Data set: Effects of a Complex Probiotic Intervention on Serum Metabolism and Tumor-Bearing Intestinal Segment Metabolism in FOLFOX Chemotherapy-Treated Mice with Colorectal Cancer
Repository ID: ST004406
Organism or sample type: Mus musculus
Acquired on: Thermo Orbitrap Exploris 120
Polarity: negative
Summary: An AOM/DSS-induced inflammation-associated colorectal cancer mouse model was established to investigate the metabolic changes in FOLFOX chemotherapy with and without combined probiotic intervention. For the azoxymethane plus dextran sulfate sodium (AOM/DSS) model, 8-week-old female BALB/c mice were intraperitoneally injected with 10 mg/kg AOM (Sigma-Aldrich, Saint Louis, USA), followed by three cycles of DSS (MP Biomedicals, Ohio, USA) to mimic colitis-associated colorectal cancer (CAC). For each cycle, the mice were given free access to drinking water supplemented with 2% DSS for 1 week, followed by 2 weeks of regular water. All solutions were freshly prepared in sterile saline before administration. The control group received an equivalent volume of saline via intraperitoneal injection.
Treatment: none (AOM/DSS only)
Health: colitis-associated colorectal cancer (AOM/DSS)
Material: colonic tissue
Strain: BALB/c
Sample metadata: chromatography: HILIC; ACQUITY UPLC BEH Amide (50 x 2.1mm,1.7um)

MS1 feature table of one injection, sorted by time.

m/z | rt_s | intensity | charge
278.928 | 179 | 4.4e5 | -
314.979 | 179 | 2.5e5 | -
236.918 | 179 | 1.7e5 | -
497.932 | 179 | 1.1e5 | -
215.007 | 179 | 1.0e5 | -
116.035 | 180 | 8.7e5 | -
474.882 | 180 | 2.6e5 | -
412.956 | 180 | 2.6e5 | -
119.034 | 180 | 9.8e4 | -
397.980 | 180 | 8.5e4 | -
139.051 | 181 | 1.4e5 | -
928.649 | 181 | 8.7e4 | -
300.999 | 181 | 8.2e4 | -
142.975 | 181 | 1.1e6 | -
87.008 | 181 | 1.0e6 | -
134.047 | 181 | 7.2e5 | -
278.087 | 181 | 5.2e5 | -
788.758 | 181 | 4.3e5 | 1
129.019 | 181 | 4.1e5 | -
99.008 | 181 | 3.1e5 | -
212.032 | 181 | 3.0e5 | -
659.773 | 181 | 2.6e5 | -
336.970 | 181 | 2.5e5 | -
756.757 | 181 | 2.4e5 | -
262.092 | 181 | 2.4e5 | -
739.767 | 181 | 2.2e5 | -
744.850 | 181 | 2.2e5 | -
233.077 | 181 | 2.1e5 | -
230.114 | 181 | 2.0e5 | -
238.993 | 181 | 2.0e5 | -
214.048 | 181 | 2.0e5 | -
379.224 | 181 | 1.9e5 | -
954.697 | 181 | 1.9e5 | 1
260.077 | 181 | 1.8e5 | -
353.208 | 181 | 1.8e5 | -
510.933 | 181 | 1.7e5 | -
221.154 | 181 | 1.6e5 | -
980.740 | 181 | 1.6e5 | -
102.019 | 181 | 1.5e5 | -
181.071 | 181 | 1.5e5 | -
189.066 | 181 | 1.5e5 | -
454.898 | 181 | 1.4e5 | -
356.939 | 181 | 1.3e5 | -
173.056 | 181 | 1.3e5 | -
97.978 | 181 | 1.2e5 | -
381.240 | 181 | 1.1e5 | -
740.759 | 181 | 1.1e5 | -
86.024 | 181 | 1.1e5 | -
759.242 | 181 | 1.1e5 | -
159.029 | 181 | 1.0e5 | -
160.992 | 181 | 9.9e4 | -
494.853 | 181 | 9.3e4 | -
807.239 | 181 | 9.2e4 | -
784.786 | 182 | 1.2e6 | 1
648.851 | 182 | 1.1e6 | 1
550.876 | 182 | 8.2e5 | 1
119.017 | 182 | 6.7e5 | -
646.874 | 182 | 6.3e5 | -
179.038 | 182 | 6.2e5 | -
604.863 | 182 | 6.0e5 | 1
884.744 | 182 | 5.6e5 | 1
352.211 | 182 | 4.1e5 | -
452.899 | 182 | 3.9e5 | -
882.763 | 182 | 3.9e5 | -
689.782 | 182 | 3.7e5 | 1
737.782 | 182 | 3.5e5 | -
787.762 | 182 | 3.4e5 | -
187.001 | 182 | 3.3e5 | -
434.946 | 182 | 3.2e5 | -
758.743 | 182 | 2.9e5 | -
707.769 | 182 | 2.8e5 | 2
738.775 | 182 | 2.8e5 | -
757.751 | 182 | 2.7e5 | -
856.720 | 182 | 2.7e5 | -
806.739 | 182 | 2.6e5 | -
708.762 | 182 | 2.6e5 | 2
984.707 | 182 | 2.4e5 | -
905.708 | 182 | 2.4e5 | 1
150.042 | 182 | 2.3e5 | -
148.040 | 182 | 2.3e5 | -
982.719 | 182 | 2.3e5 | -
807.731 | 182 | 2.3e5 | 2
709.756 | 182 | 2.2e5 | -
736.789 | 182 | 2.1e5 | -
706.776 | 182 | 2.1e5 | -
904.715 | 182 | 2.0e5 | -
657.788 | 182 | 2.0e5 | -
858.704 | 182 | 2.0e5 | 2
190.036 | 182 | 2.0e5 | -
759.737 | 182 | 1.9e5 | 2
805.744 | 182 | 1.9e5 | -
986.689 | 182 | 1.9e5 | -
855.728 | 182 | 1.8e5 | -
746.828 | 182 | 1.7e5 | -
207.063 | 182 | 1.7e5 | -
956.682 | 182 | 1.7e5 | -
924.683 | 182 | 1.6e5 | 1
835.759 | 182 | 1.5e5 | -
836.752 | 182 | 1.4e5 | -
887.725 | 182 | 1.4e5 | -
744.776 | 182 | 1.4e5 | -
639.803 | 182 | 1.4e5 | -
840.756 | 182 | 1.4e5 | -
854.737 | 182 | 1.3e5 | -
1024.646 | 182 | 1.3e5 | -
510.883 | 182 | 1.3e5 | -
592.831 | 182 | 1.3e5 | -
147.946 | 182 | 1.2e5 | -
1022.662 | 182 | 1.2e5 | -
172.985 | 182 | 1.2e5 | -
401.208 | 182 | 1.2e5 | -
857.220 | 182 | 1.2e5 | 2
377.209 | 182 | 1.2e5 | -
532.923 | 182 | 1.2e5 | -
739.273 | 182 | 1.2e5 | -
608.799 | 182 | 1.1e5 | -
412.906 | 182 | 1.1e5 | -
907.197 | 182 | 1.1e5 | 2
411.884 | 182 | 1.0e5 | -
758.250 | 182 | 1.0e5 | -
453.895 | 182 | 1.0e5 | -
757.257 | 182 | 1.0e5 | -
1054.657 | 182 | 9.9e4 | -
1006.663 | 182 | 9.8e4 | -
922.696 | 182 | 9.7e4 | -
659.281 | 182 | 9.6e4 | -
76.313 | 182 | 9.6e4 | -
1056.642 | 182 | 9.5e4 | -
690.287 | 182 | 9.2e4 | -
608.909 | 182 | 9.1e4 | -
768.812 | 182 | 8.6e4 | -
876.690 | 182 | 8.5e4 | -
660.270 | 182 | 8.3e4 | -
166.061 | 182 | 8.3e4 | -
132.946 | 182 | 8.3e4 | -
100.040 | 182 | 8.1e4 | -
169.061 | 182 | 8.0e4 | -
253.130 | 183 | 9.3e5 | -
658.781 | 183 | 2.8e5 | -
726.744 | 183 | 2.7e5 | 1
824.720 | 183 | 2.3e5 | 1
742.776 | 183 | 1.8e5 | -
888.704 | 183 | 1.8e5 | -
957.674 | 183 | 1.7e5 | -
908.684 | 183 | 1.1e5 | -
809.219 | 183 | 1.1e5 | 2
842.752 | 183 | 1.1e5 | -
988.675 | 183 | 1.0e5 | -
396.875 | 183 | 1.0e5 | -
212.957 | 183 | 9.6e4 | -
976.652 | 183 | 9.5e4 | -
679.740 | 183 | 9.3e4 | -
776.725 | 183 | 9.3e4 | -
677.758 | 183 | 8.4e4 | -
977.638 | 183 | 8.2e4 | -
155.021 | 183 | 1.0e6 | -
75.008 | 183 | 8.2e5 | -
158.970 | 183 | 6.9e5 | -
137.996 | 183 | 3.2e5 | -
646.797 | 183 | 1.9e5 | -
660.766 | 183 | 1.5e5 | -
610.785 | 183 | 1.2e5 | -
609.792 | 183 | 1.1e5 | -
678.749 | 183 | 1.1e5 | -
890.691 | 183 | 1.1e5 | -
202.938 | 183 | 1.1e5 | -
778.709 | 183 | 9.4e4 | 1
878.669 | 183 | 9.0e4 | -
1026.624 | 183 | 8.4e4 | -
909.675 | 183 | 7.8e4 | -
219.098 | 184 | 6.2e5 | -
644.799 | 184 | 2.8e5 | -
592.810 | 184 | 1.9e5 | -
160.949 | 184 | 1.7e5 | -
828.689 | 184 | 1.6e5 | -
790.736 | 184 | 1.4e5 | 1
661.757 | 184 | 1.2e5 | 2
829.679 | 184 | 9.5e4 | -
632.745 | 184 | 8.5e4 | -
244.093 | 185 | 6.7e5 | -
546.822 | 185 | 4.4e5 | 1
114.980 | 185 | 4.2e5 | -
590.810 | 185 | 3.9e5 | -
628.767 | 185 | 3.1e5 | 1
728.728 | 185 | 1.9e5 | -
630.748 | 185 | 1.7e5 | -
729.718 | 185 | 1.6e5 | -
532.790 | 185 | 1.5e5 | -
611.777 | 185 | 1.3e5 | -
730.714 | 185 | 1.3e5 | -
116.959 | 185 | 1.2e5 | -
592.788 | 185 | 1.1e5 | -
691.765 | 185 | 9.9e4 | -
680.735 | 185 | 9.3e4 | -
448.845 | 185 | 9.7e5 | -
432.814 | 185 | 6.8e5 | 1
530.791 | 185 | 4.7e5 | -
492.834 | 185 | 4.3e5 | -
394.858 | 185 | 3.7e5 | -
450.843 | 185 | 3.5e5 | -
